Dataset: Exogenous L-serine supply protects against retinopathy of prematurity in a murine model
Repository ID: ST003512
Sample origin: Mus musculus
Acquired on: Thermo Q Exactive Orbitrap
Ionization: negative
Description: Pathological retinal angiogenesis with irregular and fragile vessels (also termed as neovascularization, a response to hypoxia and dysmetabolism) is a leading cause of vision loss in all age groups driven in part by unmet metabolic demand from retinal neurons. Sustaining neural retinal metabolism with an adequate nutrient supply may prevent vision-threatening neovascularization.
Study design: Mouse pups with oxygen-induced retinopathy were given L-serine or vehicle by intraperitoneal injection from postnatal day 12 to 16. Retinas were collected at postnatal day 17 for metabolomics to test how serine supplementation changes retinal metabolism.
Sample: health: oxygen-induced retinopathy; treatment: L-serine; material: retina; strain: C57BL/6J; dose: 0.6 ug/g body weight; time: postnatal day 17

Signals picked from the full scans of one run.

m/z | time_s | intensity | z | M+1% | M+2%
137.9390 | 763 | 1.8e4 | - | - | -
111.0073 | 763 | 1.7e4 | - | - | -
149.0076 | 763 | 1.6e4 | - | - | -
176.9496 | 763 | 1.4e4 | - | - | -
100.9323 | 763 | 1.4e4 | - | - | -
145.0127 | 763 | 1.2e4 | - | - | -
78.3851 | 763 | 1.2e4 | - | - | -
195.0495 | 764 | 7.5e4 | - | - | -
337.0528 | 764 | 7.1e4 | - | - | -
296.8682 | 764 | 5.5e4 | - | - | -
336.0269 | 764 | 5.1e4 | 1 | 27 | -
172.9564 | 764 | 5.0e4 | - | - | -
254.0423 | 764 | 4.1e4 | - | - | -
312.8898 | 764 | 3.9e4 | - | - | -
112.0390 | 764 | 3.6e4 | - | - | -
394.8450 | 764 | 3.6e4 | - | - | -
429.9963 | 764 | 3.5e4 | - | - | -
374.8456 | 764 | 2.6e4 | - | - | -
237.9010 | 764 | 2.5e4 | - | - | -
403.1456 | 764 | 2.3e4 | - | - | -
315.8783 | 764 | 2.2e4 | - | - | -
439.0844 | 764 | 2.1e4 | - | - | -
77.0272 | 764 | 2.0e4 | - | - | -
162.9559 | 764 | 1.9e4 | - | - | -
190.0165 | 764 | 1.8e4 | - | - | -
316.8756 | 764 | 1.7e4 | - | - | -
258.9489 | 764 | 1.6e4 | - | - | -
132.9847 | 764 | 1.6e4 | - | - | -
253.9226 | 764 | 1.4e4 | - | - | -
294.8791 | 764 | 1.4e4 | - | - | -
285.0189 | 764 | 1.3e4 | - | - | -
333.0578 | 764 | 1.2e4 | - | - | -
129.0178 | 765 | 7.3e4 | - | - | -
194.9044 | 765 | 6.9e4 | - | - | -
190.0342 | 765 | 4.2e4 | - | - | -
416.9646 | 765 | 3.8e4 | - | - | -
319.0422 | 765 | 3.4e4 | - | - | -
205.0340 | 765 | 3.0e4 | - | - | -
235.9119 | 765 | 2.7e4 | - | - | -
330.9003 | 765 | 2.7e4 | - | - | -
313.0027 | 765 | 2.6e4 | - | - | -
261.0716 | 765 | 2.4e4 | - | - | -
243.0608 | 765 | 2.2e4 | - | - | -
139.0056 | 765 | 1.8e4 | - | - | -
113.0342 | 765 | 1.4e4 | - | - | -
137.9851 | 765 | 1.3e4 | - | - | -
94.9964 | 765 | 1.3e4 | - | - | -
392.8562 | 765 | 1.1e4 | - | - | -
102.0547 | 766 | 7.5e4 | - | - | -
336.9985 | 766 | 3.2e4 | - | - | -
247.0559 | 766 | 2.7e4 | - | - | -
154.0259 | 766 | 2.4e4 | - | - | -
229.0452 | 766 | 2.1e4 | - | - | -
415.0201 | 766 | 1.9e4 | - | - | -
262.9617 | 766 | 1.4e4 | - | - | -
84.7137 | 766 | 1.2e4 | - | - | -
236.0220 | 768 | 6.2e4 | - | - | -
144.0763 | 768 | 5.9e4 | - | - | -
373.0639 | 768 | 4.7e4 | - | - | -
439.0748 | 768 | 3.3e4 | - | - | -
337.0435 | 768 | 2.3e4 | - | - | -
187.1073 | 768 | 2.2e4 | - | - | -
297.0690 | 768 | 1.6e4 | - | - | -
429.9869 | 768 | 1.3e4 | - | - | -
535.1171 | 768 | 1.2e4 | - | - | -
252.9135 | 769 | 7.2e4 | - | - | -
257.0766 | 769 | 3.2e4 | - | - | -
203.8330 | 769 | 2.7e4 | - | - | -
270.9242 | 769 | 2.5e4 | - | - | -
282.9517 | 769 | 2.1e4 | - | - | -
307.1134 | 769 | 1.7e4 | - | - | -
348.9013 | 769 | 1.4e4 | - | - | -
137.0391 | 770 | 3.7e4 | - | - | -
272.9132 | 770 | 2.2e4 | - | - | -
116.0451 | 770 | 2.2e4 | - | - | -
243.0166 | 770 | 2.1e4 | - | - | -
115.0440 | 770 | 1.2e4 | - | - | -
210.0771 | 770 | 1.2e4 | - | - | -
588.0735 | 772 | 7.3e4 | 1 | 19 | -
543.0193 | 772 | 3.2e4 | - | - | -
288.9860 | 772 | 2.4e4 | - | - | -
293.5328 | 772 | 2.1e4 | - | - | -
312.0242 | 772 | 1.4e4 | - | - | -
250.0919 | 772 | 1.4e4 | - | - | -
314.8696 | 772 | 1.3e4 | - | - | -
236.8918 | 773 | 4.6e4 | - | - | -
175.9354 | 773 | 4.1e4 | - | - | -
185.8913 | 773 | 1.4e4 | - | - | -
135.0297 | 773 | 1.2e4 | - | - | -
341.1076 | 773 | 1.1e4 | - | - | -
97.9581 | 775 | 9.1e4 | - | - | -
79.9561 | 775 | 8.2e4 | - | - | -
195.9254 | 775 | 4.2e4 | - | - | -
176.9154 | 775 | 4.0e4 | - | - | -
236.8824 | 775 | 1.5e4 | - | - | -
334.1244 | 776 | 4.5e4 | - | - | -
118.9405 | 776 | 4.3e4 | - | - | -
156.9252 | 776 | 2.8e4 | - | - | -
144.0552 | 776 | 2.0e4 | - | - | -
232.8822 | 776 | 1.8e4 | - | - | -
